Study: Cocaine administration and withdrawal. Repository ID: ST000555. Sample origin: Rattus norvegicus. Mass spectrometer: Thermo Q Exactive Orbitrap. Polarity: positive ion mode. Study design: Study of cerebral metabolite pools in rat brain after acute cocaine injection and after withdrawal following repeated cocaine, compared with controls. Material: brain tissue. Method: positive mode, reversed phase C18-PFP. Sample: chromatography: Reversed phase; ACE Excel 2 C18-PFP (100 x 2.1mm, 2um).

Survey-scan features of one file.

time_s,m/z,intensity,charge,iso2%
219,784.4,4.0e4,1,-
219,540.4,3.4e4,-,-
219,907.1,3.3e4,-,-
219,176.1,3.2e4,-,-
219,939.8,2.9e4,-,-
219,836.5,9.0e4,-,-
219,392.9,7.6e4,-,-
219,460.3,5.0e4,-,-
219,940.3,3.2e4,1,-
219,721.7,3.2e4,-,-
220,901.7,1.1e5,1,-
220,381.9,4.6e4,-,-
220,913.4,2.9e4,-,-
220,909.3,2.7e4,-,-
220,385.8,2.6e4,-,-
221,312.8,6.4e4,-,-
221,321.8,3.8e4,-,-
221,313.9,3.7e4,-,-
221,297.2,3.3e4,-,-
221,430.9,7.7e4,-,-
221,395.2,6.5e4,-,-
221,475.8,5.4e4,-,-
221,394.1,5.4e4,-,-
221,400.2,5.2e4,-,-
221,363.3,4.5e4,-,-
221,408.1,4.1e4,-,-
221,320.3,3.9e4,-,-
221,387.0,3.8e4,-,-
221,556.7,3.7e4,-,-
221,318.1,3.3e4,-,-
221,868.3,3.2e4,-,-
221,330.0,3.0e4,-,-
221,787.2,2.9e4,-,-
221,411.2,2.7e4,-,-
221,466.3,2.6e4,-,-
222,429.9,9.4e4,-,-
222,359.2,6.3e4,-,-
222,312.2,5.9e4,-,-
222,407.0,5.3e4,-,-
222,321.0,5.3e4,-,-
222,409.1,4.8e4,-,-
222,805.8,4.2e4,1,-
222,399.1,4.2e4,-,-
222,489.9,4.2e4,-,-
222,190.1,3.9e4,-,-
222,431.9,3.8e4,1,-
222,555.2,3.7e4,-,-
222,373.1,3.7e4,-,-
222,319.4,3.5e4,-,-
222,478.5,3.3e4,-,-
222,998.2,3.0e4,-,-
222,414.2,2.8e4,-,-
222,410.1,2.8e4,-,-
222,417.0,2.7e4,-,-
222,819.5,2.6e4,1,-
222,941.5,5.4e4,1,-
222,882.2,4.1e4,-,-
222,362.2,3.9e4,-,-
222,290.1,3.7e4,-,-
222,315.9,3.6e4,-,-
222,998.9,3.2e4,-,-
222,944.0,3.1e4,1,-
222,760.9,2.9e4,-,-
222,805.4,2.7e4,1,-
222,710.5,2.6e4,-,-
222,424.0,8.7e4,-,-
222,276.2,5.3e4,1,-
222,429.2,4.1e4,-,-
222,868.7,3.8e4,-,-
222,315.0,3.4e4,-,-
222,866.7,2.9e4,-,-
223,414.8,1.0e5,-,-
223,377.1,8.8e4,-,-
223,378.0,8.7e4,-,-
223,425.9,5.3e4,1,-
223,562.5,5.3e4,-,-
223,406.1,4.5e4,-,-
223,379.0,4.4e4,1,-
223,345.3,4.4e4,-,-
223,360.2,4.3e4,-,-
223,828.5,4.0e4,1,-
223,346.3,3.2e4,-,-
223,422.4,2.8e4,-,-
223,969.4,2.6e4,-,-
223,772.3,6.7e4,1,-
223,361.2,6.5e4,-,-
223,775.6,6.3e4,1,-
223,376.1,6.2e4,-,-
223,852.8,4.8e4,1,-
223,155.1,4.5e4,-,-
223,857.8,3.2e4,1,-
223,986.2,2.7e4,1,-
224,968.9,5.4e4,-,-
224,676.0,5.0e4,-,-
224,660.8,3.7e4,-,-
224,880.4,3.0e4,-,-
224,333.2,3.0e4,-,-
224,928.2,3.0e4,-,-
224,925.7,2.9e4,-,-
224,874.3,5.4e4,-,-
224,250.1,3.8e4,-,-
224,960.0,3.6e4,-,-
224,800.3,2.7e4,-,-
224,772.5,8.4e4,1,-
224,375.1,3.4e4,-,-
224,934.4,2.8e4,-,-
225,194.1,6.9e4,-,-
225,852.3,4.6e4,-,-
225,584.5,5.0e4,1,30
225,837.9,2.8e4,-,-
225,504.4,2.7e4,-,-
225,438.1,2.7e4,-,-
226,436.7,9.5e4,1,-
226,428.4,5.8e4,-,-
226,313.1,5.6e4,-,-
226,879.2,6.2e4,-,-
226,447.8,4.7e4,-,-
227,871.5,3.6e4,1,-
227,878.9,3.5e4,-,-
227,879.6,3.4e4,-,-
227,230.1,5.8e4,-,-
227,193.2,5.8e4,-,-
227,216.1,3.9e4,-,-
227,982.5,3.5e4,-,-
227,272.0,3.3e4,-,-
227,260.1,2.7e4,-,-
227,165.1,8.0e4,-,-
227,340.2,4.1e4,-,-
227,890.9,3.9e4,-,-
227,904.2,3.4e4,1,-
227,271.2,3.0e4,-,-
227,923.8,2.8e4,-,-
227,908.6,2.6e4,-,-
227,363.1,2.6e4,-,-
228,929.4,1.1e5,-,-
228,902.3,7.3e4,1,-
228,606.5,6.5e4,-,-
228,228.1,5.1e4,-,-
228,970.8,4.2e4,-,-
228,998.9,3.1e4,-,-
228,229.3,2.7e4,-,-
228,455.4,8.2e4,1,-
228,891.7,6.5e4,-,-
228,896.5,4.9e4,1,-
228,526.4,4.1e4,-,-
228,943.4,3.6e4,1,-
228,233.1,3.6e4,-,-
228,935.2,3.5e4,1,-
228,755.8,3.4e4,-,-
228,875.5,3.1e4,1,-
228,386.1,2.9e4,-,-
228,971.4,2.6e4,1,-
229,458.9,8.7e4,-,-
229,450.3,6.8e4,-,-
229,779.6,4.3e4,1,-
229,460.2,3.7e4,-,-
229,351.1,3.6e4,-,-
229,910.2,3.2e4,-,-
229,714.8,3.0e4,-,-
229,317.2,5.5e4,-,-
229,316.2,4.2e4,-,-
229,350.4,3.1e4,-,-
229,206.1,8.4e4,-,-
229,857.5,5.2e4,1,-
229,189.1,4.4e4,-,-
229,470.0,4.2e4,-,-
230,333.2,7.8e4,-,-
230,103.2,5.3e4,-,-
230,157.2,4.4e4,-,-
230,628.3,6.7e4,1,-
230,188.1,4.6e4,-,-
230,716.8,4.2e4,-,-
230,548.5,3.5e4,-,-
230,655.3,2.9e4,-,-
231,352.1,9.7e4,1,-
231,334.2,9.4e4,-,-
231,401.1,8.2e4,-,-
231,97.9,7.5e4,-,-
231,325.3,5.4e4,-,-
231,412.2,4.4e4,-,-
231,923.0,3.8e4,-,-
231,850.9,3.8e4,1,-
231,850.0,3.7e4,-,-
231,631.2,3.6e4,-,-
231,919.7,3.2e4,-,-
231,656.1,2.9e4,-,-
231,652.9,2.7e4,-,-
231,303.2,1.1e5,-,-
231,626.0,8.9e4,-,-
231,620.8,8.3e4,-,-
231,619.7,8.2e4,-,-
231,480.7,6.8e4,-,-
231,402.1,6.4e4,-,-
231,725.1,5.1e4,-,-
231,410.2,4.6e4,-,-
231,482.2,4.1e4,-,-
231,635.0,4.0e4,-,-
231,418.0,3.6e4,-,-
231,405.1,3.2e4,-,-
231,634.4,3.1e4,-,-
